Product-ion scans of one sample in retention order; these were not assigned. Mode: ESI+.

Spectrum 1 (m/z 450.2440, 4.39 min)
133.085 ... 6
144.078 ... 7
177.107 ... 6
189.041 ... 5
218.099 ... 4
277.097 ... 4
447.249 ... 8
447.733 ... 6
450.243 ... 100

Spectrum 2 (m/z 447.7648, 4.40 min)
133.086 ... 60
144.076 ... 45
177.112 ... 100
233.066 ... 29
287.060 ... 28
425.219 ... 30

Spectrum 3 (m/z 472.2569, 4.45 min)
133.086 ... 9
144.080 ... 4
166.091 ... 7
177.116 ... 8
189.040 ... 4
469.251 ... 6
469.745 ... 5
472.256 ... 100

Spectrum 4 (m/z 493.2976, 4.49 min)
144.079 ... 5
166.086 ... 7
177.114 ... 8
491.259 ... 10
491.766 ... 10
493.298 ... 100

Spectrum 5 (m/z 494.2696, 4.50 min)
133.086 ... 12
144.077 ... 5
166.090 ... 4
177.113 ... 8
196.082 ... 4
491.262 ... 4
491.766 ... 8
492.760 ... 4
494.270 ... 100

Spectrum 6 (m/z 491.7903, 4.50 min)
102.067 ... 41
133.086 ... 100
144.076 ... 92
177.112 ... 93
221.134 ... 54
262.121 ... 56
321.119 ... 42

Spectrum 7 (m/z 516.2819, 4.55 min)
133.086 ... 4
144.076 ... 6
177.112 ... 4
513.268 ... 2
513.780 ... 4
516.282 ... 100

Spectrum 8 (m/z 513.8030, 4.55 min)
133.085 ... 100
144.077 ... 85
166.090 ... 47
177.112 ... 57
178.112 ... 38
233.068 ... 39
277.101 ... 30

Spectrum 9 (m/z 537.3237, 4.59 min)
133.085 ... 14
144.075 ... 8
166.088 ... 9
177.113 ... 15
221.138 ... 7
535.294 ... 27
535.785 ... 15
537.323 ... 100

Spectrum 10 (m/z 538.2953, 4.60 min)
133.085 ... 7
144.076 ... 7
218.097 ... 3
535.288 ... 4
535.797 ... 5
538.296 ... 100

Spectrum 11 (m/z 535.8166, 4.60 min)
133.084 ... 79
144.077 ... 91
166.089 ... 100
177.109 ... 51
233.067 ... 28

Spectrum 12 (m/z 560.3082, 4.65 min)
133.086 ... 6
144.076 ... 10
177.113 ... 8
188.103 ... 5
210.117 ... 5
221.137 ... 4
560.308 ... 100

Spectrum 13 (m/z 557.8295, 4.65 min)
133.084 ... 100
144.081 ... 48
155.099 ... 40
177.109 ... 57
221.134 ... 49
556.284 ... 59

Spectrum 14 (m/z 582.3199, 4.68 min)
133.087 ... 5
166.094 ... 3
177.113 ... 4
188.101 ... 4
221.139 ... 3
579.326 ... 4
579.810 ... 3
580.306 ... 3
582.321 ... 100

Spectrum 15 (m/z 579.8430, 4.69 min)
124.083 ... 30
133.085 ... 89
144.077 ... 100
177.114 ... 84
188.104 ... 27
210.112 ... 30

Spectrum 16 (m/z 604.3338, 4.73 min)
133.087 ... 7
144.078 ... 14
166.090 ... 6
177.112 ... 10
188.104 ... 8
604.336 ... 100

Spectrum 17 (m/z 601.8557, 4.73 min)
133.086 ... 100
144.076 ... 65
166.091 ... 55
177.111 ... 97

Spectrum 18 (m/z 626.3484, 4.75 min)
133.086 ... 6
144.080 ... 6
166.089 ... 7
188.101 ... 4
623.329 ... 6
626.346 ... 100

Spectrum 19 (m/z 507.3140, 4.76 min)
507.313 ... 100

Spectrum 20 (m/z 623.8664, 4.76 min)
133.086 ... 100
144.080 ... 86
166.094 ... 34
177.110 ... 78
188.104 ... 55
210.116 ... 29

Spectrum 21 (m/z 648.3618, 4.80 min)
133.085 ... 9
144.079 ... 12
648.361 ... 100

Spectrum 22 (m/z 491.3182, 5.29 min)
491.319 ... 100

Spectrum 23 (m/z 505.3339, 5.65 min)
503.290 ... 3
505.334 ... 100

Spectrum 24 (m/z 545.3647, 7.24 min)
503.313 ... 6
545.366 ... 100

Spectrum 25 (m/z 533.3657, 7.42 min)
533.265 ... 5
533.367 ... 100

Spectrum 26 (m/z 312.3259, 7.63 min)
114.089 ... 8
116.107 ... 24
312.326 ... 100

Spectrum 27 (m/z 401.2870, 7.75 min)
239.235 ... 3
281.246 ... 2
296.294 ... 87
297.297 ... 23
298.301 ... 3
401.287 ... 100

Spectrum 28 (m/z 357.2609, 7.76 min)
269.245 ... 5
282.283 ... 2
296.294 ... 100
297.296 ... 26
298.301 ... 4
357.260 ... 51

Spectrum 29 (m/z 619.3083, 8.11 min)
499.354 ... 8
617.374 ... 9
619.311 ... 100

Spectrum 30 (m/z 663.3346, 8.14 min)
543.390 ... 5
544.389 ... 6
661.387 ... 7
663.335 ... 100

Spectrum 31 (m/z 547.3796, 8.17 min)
547.380 ... 100

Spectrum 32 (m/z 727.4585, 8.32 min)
724.464 ... 7
727.461 ... 100

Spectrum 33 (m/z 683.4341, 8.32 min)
680.416 ... 4
683.433 ... 100

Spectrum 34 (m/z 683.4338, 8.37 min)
683.434 ... 100
683.537 ... 4

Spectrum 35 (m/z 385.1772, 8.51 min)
297.278 ... 19
298.282 ... 6
324.326 ... 100
325.329 ... 41
326.329 ... 7
385.183 ... 6

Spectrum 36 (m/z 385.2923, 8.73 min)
297.278 ... 11
298.282 ... 2
324.327 ... 2
385.292 ... 100

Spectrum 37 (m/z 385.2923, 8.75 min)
297.278 ... 11
298.283 ... 3
324.325 ... 3
325.328 ... 1
385.292 ... 100

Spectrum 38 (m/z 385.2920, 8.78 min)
297.278 ... 30
298.277 ... 5
324.326 ... 11
385.290 ... 100

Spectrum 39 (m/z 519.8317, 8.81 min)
133.082 ... 13
162.988 ... 13
177.115 ... 11
359.198 ... 13
377.222 ... 11
517.370 ... 29
518.329 ... 10
519.835 ... 100

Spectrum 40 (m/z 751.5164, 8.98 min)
751.516 ... 100

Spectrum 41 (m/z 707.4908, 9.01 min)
133.088 ... 2
707.490 ... 100

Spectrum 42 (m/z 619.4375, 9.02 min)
133.085 ... 5
619.440 ... 100

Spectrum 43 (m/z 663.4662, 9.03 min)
133.084 ... 1
663.466 ... 100

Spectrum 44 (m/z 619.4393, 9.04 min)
177.112 ... 1
619.440 ... 100

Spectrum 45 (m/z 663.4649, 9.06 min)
661.412 ... 5
663.465 ... 100

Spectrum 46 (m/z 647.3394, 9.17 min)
283.262 ... 10
527.392 ... 7
647.340 ... 100

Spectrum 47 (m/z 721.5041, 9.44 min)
720.116 ... 3
720.440 ... 3
721.506 ... 100

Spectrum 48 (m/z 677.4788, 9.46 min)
283.261 ... 5
677.480 ... 100

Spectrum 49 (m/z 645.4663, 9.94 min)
133.087 ... 96
177.112 ... 82
311.291 ... 100
312.294 ... 29
333.192 ... 53
642.454 ... 32

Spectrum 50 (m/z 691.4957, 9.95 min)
689.452 ... 2
691.497 ... 100

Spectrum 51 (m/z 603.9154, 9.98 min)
133.087 ... 100
144.078 ... 70
177.111 ... 39
377.213 ... 48

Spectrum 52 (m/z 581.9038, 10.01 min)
133.085 ... 100
144.078 ... 48
155.101 ... 38
166.089 ... 33
177.111 ... 70
188.105 ... 54
221.140 ... 52
283.264 ... 98
333.187 ... 41
399.278 ... 35

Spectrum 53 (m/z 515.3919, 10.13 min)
377.221 ... 2
515.392 ... 100

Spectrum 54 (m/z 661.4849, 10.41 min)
659.473 ... 4
661.484 ... 100

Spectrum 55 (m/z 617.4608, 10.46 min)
615.447 ... 5
617.461 ... 100

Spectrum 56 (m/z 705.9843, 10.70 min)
133.085 ... 82
166.088 ... 52
177.114 ... 100
188.101 ... 46
232.127 ... 36

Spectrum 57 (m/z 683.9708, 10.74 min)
133.085 ... 100
144.078 ... 93
166.089 ... 37
177.111 ... 62
188.103 ... 29
210.113 ... 27
221.137 ... 35
265.164 ... 18
371.239 ... 24
377.212 ... 42
419.231 ... 24
513.378 ... 20

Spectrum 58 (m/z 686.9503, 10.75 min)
144.078 ... 11
166.090 ... 5
177.112 ... 6
188.102 ... 5
221.137 ... 6
333.189 ... 4
686.950 ... 100

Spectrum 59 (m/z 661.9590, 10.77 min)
133.086 ... 76
144.077 ... 63
155.101 ... 36
166.086 ... 31
175.093 ... 45
177.111 ... 100
188.105 ... 30
333.188 ... 30
659.090 ... 43
659.461 ... 33

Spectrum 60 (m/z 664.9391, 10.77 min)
166.087 ... 8
177.111 ... 7
664.936 ... 100

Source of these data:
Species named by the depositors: Homo sapiens
Instrument: maXis
Run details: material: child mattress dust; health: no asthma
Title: Mattress Dust
Keywords: asthma
Accession: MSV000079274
